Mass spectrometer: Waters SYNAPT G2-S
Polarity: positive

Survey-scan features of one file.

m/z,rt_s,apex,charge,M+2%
142.050,546,4.5e2,-,-
218.930,548,9.9e2,-,-
303.063,548,6.8e2,-,-
273.119,548,6.0e2,-,-
540.166,548,4.8e2,-,-
160.060,548,4.4e2,-,-
245.057,548,4.4e2,-,-
152.057,549,7.2e2,-,-
189.087,549,5.2e2,-,-
361.210,549,4.4e2,-,-
304.160,550,7.2e2,-,-
290.086,551,2.0e3,1,-
308.096,551,1.6e3,-,-
672.192,551,1.1e3,1,-
688.167,551,7.1e2,1,-
470.151,551,5.7e2,-,-
272.075,551,4.4e2,-,-
284.024,551,4.2e2,-,-
307.059,552,2.0e3,1,-
214.017,552,1.6e3,-,-
271.037,552,1.5e3,-,-
264.053,552,8.2e2,-,-
206.045,552,7.2e2,-,-
261.053,552,6.4e2,-,-
204.086,552,5.8e2,-,-
140.017,552,5.1e2,-,-
249.144,553,1.3e3,-,-
213.122,553,4.7e2,-,-
348.139,554,2.1e3,1,-
204.032,554,8.9e2,-,-
819.283,554,6.9e2,1,-
454.156,554,5.1e2,-,-
188.036,554,4.1e2,-,-
250.037,555,1.4e3,1,-
310.168,555,1.2e3,1,-
292.156,555,7.4e2,-,-
128.034,555,7.2e2,-,-
200.037,555,7.0e2,-,-
270.010,555,6.7e2,-,-
758.219,555,5.7e2,-,-
146.045,555,5.6e2,-,-
218.048,555,4.4e2,-,-
238.038,556,1.4e3,-,-
294.969,556,7.9e2,1,-
349.134,556,7.9e2,-,-
495.097,556,6.3e2,-,-
314.036,556,5.0e2,-,-
327.031,556,4.6e2,-,-
310.137,556,4.4e2,-,-
220.026,556,4.3e2,-,-
371.056,556,4.3e2,-,-
341.047,557,2.1e3,-,-
371.008,557,1.3e3,-,-
313.015,557,4.9e2,-,-
241.031,557,4.6e2,-,-
275.160,558,8.9e2,-,-
273.144,558,7.7e2,-,-
176.020,558,4.4e2,-,-
220.009,558,4.3e2,-,-
398.067,560,7.1e2,-,-
392.946,560,5.2e2,-,-
343.051,560,4.7e2,-,-
534.096,561,8.0e2,-,-
472.164,561,4.6e2,-,-
283.139,562,7.5e2,1,-
310.140,562,6.3e2,-,-
124.087,562,4.6e2,-,-
210.112,563,1.2e3,-,-
313.139,563,6.4e2,-,-
296.097,563,5.6e2,-,-
301.084,563,4.3e2,-,-
227.110,564,8.4e2,-,-
138.055,564,7.7e2,-,-
335.155,564,6.3e2,-,-
442.190,564,4.8e2,-,-
341.047,565,1.8e3,-,-
198.076,565,5.0e2,-,-
248.139,565,4.2e2,-,-
759.221,565,4.1e2,-,-
199.107,566,1.2e3,-,-
147.113,566,8.6e2,-,-
245.113,566,6.7e2,-,-
189.134,566,6.3e2,-,-
256.117,566,6.2e2,-,-
244.129,566,5.2e2,-,-
381.147,566,4.8e2,-,-
253.155,566,4.5e2,-,-
534.098,567,1.7e3,1,-
223.144,567,9.8e2,-,-
236.149,567,7.2e2,-,-
507.057,567,5.8e2,-,-
284.122,567,4.8e2,-,-
283.128,567,4.6e2,-,-
394.072,568,9.7e2,-,-
170.081,568,8.2e2,-,-
491.086,568,7.4e2,-,-
277.150,568,7.1e2,-,-
128.071,568,6.4e2,-,-
684.203,568,5.8e2,-,-
276.155,568,5.8e2,-,-
298.053,568,5.6e2,-,-
289.149,569,1.1e3,-,-
219.134,569,9.5e2,-,-
156.066,569,9.4e2,-,-
616.255,569,8.6e2,1,-
290.135,569,4.5e2,-,-
143.032,569,4.4e2,-,-
205.118,570,1.9e3,1,-
197.139,570,8.8e2,-,-
496.127,570,4.4e2,-,-
325.113,570,4.1e2,-,-
161.980,572,1.4e3,1,-
289.040,572,6.5e2,-,-
192.050,572,4.4e2,-,-
257.014,573,1.4e3,-,-
421.045,573,1.4e3,-,-
382.985,573,1.4e3,-,-
419.113,573,1.1e3,-,-
142.037,573,1.1e3,-,-
180.975,573,1.0e3,-,-
206.990,573,6.8e2,-,-
225.009,573,6.7e2,-,-
294.969,573,6.3e2,-,-
186.031,574,9.0e2,-,-
213.037,574,9.0e2,-,-
400.996,574,8.4e2,-,-
624.949,574,6.4e2,-,-
143.038,574,5.9e2,-,-
743.973,574,5.9e2,-,-
370.987,574,4.7e2,-,-
374.010,574,4.2e2,-,-
720.998,575,1.2e3,1,-
505.005,575,1.1e3,-,-
734.976,575,9.8e2,-,-
681.500,575,9.8e2,-,-
477.987,575,9.4e2,2,-
542.952,575,9.1e2,-,-
419.513,575,8.7e2,-,-
211.045,575,7.5e2,-,-
688.985,575,7.4e2,2,-
187.027,575,6.5e2,-,-
427.002,576,2.0e3,2,-
195.050,576,1.7e3,-,-
329.990,576,1.7e3,2,-
186.991,576,1.3e3,-,-
652.983,576,1.3e3,1,-
540.989,576,1.1e3,1,-
330.989,576,1.0e3,-,-
433.992,576,9.6e2,-,-
574.999,576,6.9e2,-,-
592.974,576,6.7e2,2,-
629.014,576,6.2e2,2,-
361.005,576,6.0e2,-,-
756.949,576,6.0e2,-,-
352.998,576,5.7e2,-,-
291.001,576,5.6e2,-,-
576.755,576,5.2e2,-,-
488.971,576,4.2e2,-,-
327.019,577,1.9e3,1,25
283.029,577,1.6e3,1,26
647.989,577,8.4e2,2,-
124.991,577,8.3e2,-,-
317.017,577,7.7e2,-,-
621.525,577,7.5e2,-,-
599.056,577,7.5e2,1,-
439.985,577,7.1e2,-,-
527.510,577,6.9e2,-,-
529.973,577,6.4e2,-,-
573.998,577,5.2e2,2,-
757.982,577,5.1e2,2,-
586.985,577,4.9e2,-,-
490.031,577,4.9e2,-,-
700.974,577,4.5e2,-,-
196.051,577,4.4e2,-,-
170.047,577,4.1e2,-,-
419.013,578,2.1e3,-,-
109.014,578,2.0e3,-,-
747.995,578,2.0e3,2,-
544.986,578,1.9e3,2,-
323.001,578,1.8e3,-,-
195.014,578,1.7e3,-,-
740.970,578,1.7e3,-,-
625.024,578,1.6e3,-,-
746.996,578,1.6e3,2,-
543.985,578,1.6e3,2,-
273.045,578,1.4e3,-,-
836.519,578,1.4e3,1,-
323.501,578,1.3e3,2,-
736.010,578,1.2e3,2,-
432.997,578,1.1e3,-,-
585.984,578,1.1e3,2,-
303.019,578,1.1e3,-,-
692.484,578,8.7e2,2,-
197.029,578,8.7e2,-,-
846.007,578,8.7e2,2,-
167.037,578,8.5e2,-,-
151.041,578,8.5e2,-,-
440.484,578,8.2e2,2,-
196.015,578,7.9e2,-,-
168.032,578,7.3e2,-,-
212.041,578,6.9e2,-,-
622.525,578,6.5e2,-,-
439.981,578,6.2e2,-,-
489.471,578,6.0e2,-,-
221.029,578,5.8e2,-,-
754.985,578,5.2e2,1,-
441.982,578,4.9e2,-,-
654.479,578,4.8e2,-,-
790.492,578,4.3e2,-,-
799.482,578,4.1e2,2,-
728.021,579,2.2e3,2,-
643.495,579,2.1e3,-,-
847.005,579,1.8e3,2,-
357.015,579,1.6e3,1,32
176.019,579,1.5e3,-,-
339.004,579,1.5e3,1,26
750.994,579,1.4e3,2,-
143.031,579,1.4e3,-,-
169.046,579,1.4e3,-,-
835.523,579,1.3e3,-,-
680.997,579,1.3e3,2,-
510.990,579,1.2e3,-,-
651.485,579,1.2e3,2,-
210.025,579,1.1e3,-,-
742.970,579,9.9e2,-,-
654.978,579,9.5e2,2,-
332.986,579,9.4e2,2,-
125.008,579,9.0e2,-,-
788.996,579,8.8e2,2,-
450.974,579,8.6e2,1,73
650.984,579,8.3e2,-,-
547.981,579,7.7e2,2,-
196.027,579,7.7e2,-,-
512.990,579,7.3e2,-,-
143.019,579,6.9e2,-,-
584.985,579,6.4e2,2,-
843.009,579,6.4e2,2,-
152.037,579,6.3e2,-,-
548.983,579,6.3e2,-,-
691.982,579,6.2e2,-,-
234.993,579,6.1e2,-,-
168.051,579,5.8e2,-,-
142.042,579,5.8e2,-,-
546.981,579,5.7e2,-,-
277.003,579,4.9e2,-,-
177.998,579,4.8e2,-,-
638.993,579,4.8e2,-,-
681.054,579,4.3e2,-,-
127.024,580,2.0e3,1,-
101.009,580,1.9e3,-,-
125.026,580,1.8e3,-,-
126.022,580,1.2e3,-,-
192.014,580,1.2e3,-,-
170.035,580,1.1e3,-,-
215.003,580,1.1e3,-,-
196.993,580,1.0e3,-,-
333.986,580,8.7e2,-,-
547.481,580,6.5e2,-,-
787.993,580,6.3e2,-,-
141.052,580,6.0e2,-,-
466.954,580,5.4e2,-,-
167.055,580,5.2e2,-,-
225.988,580,5.1e2,-,-
366.997,580,4.5e2,-,-
148.024,581,1.2e3,-,-
195.030,581,1.2e3,-,-
171.032,581,1.1e3,-,-
140.056,581,1.0e3,-,-
720.004,581,9.9e2,-,-
741.972,581,9.8e2,-,-
489.028,581,9.6e2,-,-
153.003,581,9.3e2,-,-
142.035,581,7.3e2,-,-
265.018,581,6.9e2,-,-
122.045,581,5.6e2,-,-
489.972,581,5.5e2,-,-
110.015,581,4.8e2,-,-
140.988,581,4.6e2,-,-
479.489,581,4.1e2,-,-
520.982,582,4.1e2,-,-
758.215,584,4.3e2,-,-
129.021,585,4.9e2,-,-
249.073,585,4.5e2,-,-
334.339,586,6.8e2,-,-
230.990,587,1.0e3,-,-
624.953,587,5.3e2,-,-
361.368,588,5.0e2,-,-
223.143,588,4.2e2,-,-
514.533,588,4.1e2,-,-
254.102,589,1.1e3,-,-
347.092,589,6.8e2,-,-
505.125,589,5.5e2,-,-
130.098,589,4.7e2,-,-
133.097,589,4.6e2,-,-
400.995,589,4.3e2,-,-
273.119,589,4.2e2,-,-
245.124,590,9.1e2,-,-
116.070,590,8.2e2,-,-
292.153,590,4.5e2,-,-
393.981,590,4.3e2,-,-
463.068,591,8.7e2,-,-
333.073,591,4.6e2,-,-
741.968,591,4.5e2,-,-
389.114,592,9.7e2,1,-
249.071,592,7.9e2,-,-
158.092,593,7.9e2,-,-
142.037,593,7.1e2,-,-
195.027,593,5.6e2,-,-
297.008,593,4.1e2,-,-
643.990,594,1.1e3,-,-
445.988,594,7.4e2,-,-
171.029,594,6.9e2,-,-
339.004,594,5.3e2,-,-
740.973,595,9.0e2,1,-
450.978,595,5.5e2,-,-
297.994,596,9.6e2,-,-
299.148,596,5.6e2,-,-
695.336,596,5.5e2,2,-
432.925,596,5.5e2,-,-
314.977,597,8.2e2,-,-
180.975,597,6.6e2,-,-
739.157,597,4.3e2,-,-
489.022,597,4.3e2,-,-
334.949,599,6.3e2,-,-
357.015,599,6.3e2,-,-
403.154,600,6.8e2,1,-
738.158,600,4.8e2,-,-
233.149,601,7.6e2,-,-
787.171,602,8.9e2,-,-
686.254,602,6.8e2,-,-
643.001,602,5.8e2,-,-
262.140,603,2.1e3,1,-
144.138,603,1.2e3,1,-
737.152,603,9.6e2,-,-
643.107,603,4.1e2,-,-
737.160,604,1.0e3,-,-
666.242,604,5.8e2,-,-
194.117,604,5.1e2,-,-
252.134,605,2.1e3,1,-
715.186,605,5.6e2,1,-
237.123,605,5.3e2,-,-
227.130,605,4.8e2,-,-
639.292,606,7.1e2,1,-
209.128,607,8.2e2,-,-
193.133,607,4.9e2,-,-
507.179,607,4.2e2,-,-
429.110,608,1.1e3,1,-
260.196,608,6.6e2,-,-
256.118,608,6.4e2,-,-
356.056,608,4.9e2,-,-
241.103,609,1.0e3,-,-
110.060,609,9.3e2,-,-
430.196,609,9.1e2,-,-
145.050,609,7.6e2,-,-
389.131,609,6.2e2,1,-
126.091,609,6.2e2,-,-
256.136,609,5.9e2,-,-
208.098,609,5.0e2,-,-
238.107,609,4.8e2,-,-
343.123,610,1.6e3,1,-
373.244,610,1.2e3,-,-
180.102,610,7.5e2,-,-
320.163,610,6.3e2,1,-
164.107,610,6.2e2,-,-
407.102,610,4.8e2,-,-
127.038,610,4.4e2,-,-
176.107,610,4.4e2,-,-
813.332,611,8.4e2,-,-
617.237,611,4.4e2,-,-
228.123,611,4.4e2,-,-
212.127,612,5.0e2,-,-
347.120,613,1.3e3,1,-
361.108,615,1.0e3,1,16
100.076,615,4.4e2,-,-
172.016,615,4.2e2,-,-
331.147,616,2.0e3,1,-
246.133,616,1.0e3,-,-
313.982,617,4.2e2,-,-
279.092,617,4.1e2,-,-
275.038,618,5.6e2,-,-
144.102,619,6.3e2,-,-
159.113,621,1.1e3,-,-
128.623,623,1.4e3,-,-
758.226,624,4.1e2,-,-
114.128,631,5.2e2,-,-
144.618,631,4.8e2,-,-
145.098,631,4.7e2,-,-
171.149,632,1.4e3,1,-
240.268,632,8.8e2,-,-
605.276,632,7.5e2,-,-
158.117,632,4.9e2,-,-
114.092,633,4.4e2,-,-
199.180,633,4.1e2,-,-
375.223,634,1.2e3,1,-
130.123,634,1.2e3,-,-
189.179,634,7.2e2,-,-
179.128,636,9.9e2,2,-
236.149,636,8.4e2,-,-
229.155,636,4.4e2,-,-
726.837,636,4.3e2,2,-
